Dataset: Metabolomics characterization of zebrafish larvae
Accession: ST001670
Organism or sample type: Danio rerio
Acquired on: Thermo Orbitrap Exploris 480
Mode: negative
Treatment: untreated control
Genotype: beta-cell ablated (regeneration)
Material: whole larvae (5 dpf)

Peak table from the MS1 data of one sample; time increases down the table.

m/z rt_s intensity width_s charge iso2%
275.202 129 8.7e4 3 - -
224.804 129 7.5e4 10 - -
778.514 129 6.6e4 6 - -
226.801 129 5.7e4 8 - -
162.023 129 5.1e4 8 - -
348.185 129 5.4e5 12 1 -
104.043 129 2.0e5 28 - -
223.134 129 1.7e5 9 - -
269.140 129 1.7e5 11 - -
223.570 129 1.3e5 7 - -
263.165 129 1.2e5 6 - -
271.155 129 1.2e5 8 - -
163.113 129 1.1e5 6 - -
201.113 129 9.5e4 7 - -
420.243 129 9.1e4 6 - -
243.197 129 9.1e4 15 - -
414.196 129 8.5e4 8 - -
315.233 129 8.1e4 6 - -
201.150 129 7.5e4 6 - -
239.202 129 6.8e4 6 - -
325.275 129 6.4e4 5 - -
271.192 129 6.3e4 7 - -
150.042 129 5.9e4 15 - -
239.995 129 5.6e4 4 - -
157.087 129 5.5e4 13 - -
119.017 129 5.3e4 21 - -
464.211 129 5.2e4 6 - -
253.217 130 5.5e5 9 1 -
280.236 130 4.3e5 8 - -
303.233 130 4.3e5 8 - -
271.933 130 2.7e5 5 - -
293.212 130 2.6e5 4 - -
357.150 130 2.6e5 6 1 -
265.181 130 2.6e5 8 1 -
311.259 130 2.4e5 5 - -
308.154 130 2.2e5 5 1 -
295.134 130 1.7e5 4 - -
348.149 130 1.7e5 6 - -
296.096 130 1.6e5 5 - -
459.296 130 1.5e5 6 - -
368.131 130 1.5e5 5 - -
525.253 130 1.5e5 4 - -
294.081 130 1.3e5 6 - -
545.316 130 1.3e5 6 - -
251.093 130 1.2e5 9 - -
225.186 130 1.1e5 5 - -
438.195 130 8.6e4 8 - -
290.107 130 7.6e4 6 - -
349.109 130 6.8e4 4 - -
667.087 130 5.7e4 10 - -
244.985 130 5.2e4 13 - -
94.013 130 4.9e4 10 - -
283.228 131 2.7e5 7 - -
207.103 131 2.7e5 6 - -
767.487 131 2.6e5 10 1 -
249.186 131 2.3e5 7 - -
329.143 131 1.4e5 8 - -
442.191 131 1.2e5 4 - -
132.900 131 1.1e5 6 - -
173.007 131 9.5e4 6 - -
345.022 131 8.9e4 3 - -
341.270 131 8.1e4 6 - -
82.954 131 7.7e4 3 - -
406.227 131 7.6e4 15 - -
137.986 131 6.8e4 17 - -
306.252 131 5.8e4 8 - -
121.016 131 5.4e4 13 - -
591.390 131 3.9e5 7 1 -
213.186 131 2.6e5 7 - -
389.091 131 1.3e5 5 - -
300.012 131 1.1e5 4 - -
325.238 131 1.1e5 5 - -
285.207 131 1.0e5 7 - -
229.181 131 1.0e5 11 - -
393.101 131 8.7e4 4 - -
160.038 131 8.1e4 24 - -
361.163 131 7.6e4 6 - -
258.153 131 7.0e4 4 - -
778.419 131 6.5e4 4 - -
270.207 132 3.7e5 6 - -
220.147 132 2.8e5 5 - -
587.358 132 1.9e5 3 - -
193.160 132 1.8e5 6 - -
193.123 132 1.5e5 4 - -
79.958 132 1.1e5 8 - -
154.471 132 1.0e5 5 - -
485.069 132 1.0e5 4 - -
322.238 132 8.6e4 5 - -
641.382 132 7.8e4 4 - -
194.906 132 7.5e4 10 - -
153.975 132 7.4e4 5 - -
73.295 132 5.9e4 3 - -
299.259 133 5.4e5 5 1 -
241.217 133 5.2e5 10 1 -
577.374 133 4.4e5 5 1 -
322.169 133 4.3e5 12 - -
313.181 133 4.2e5 5 1 -
329.153 133 3.5e5 5 - -
445.280 133 2.9e5 7 1 -
244.138 133 2.3e5 7 - -
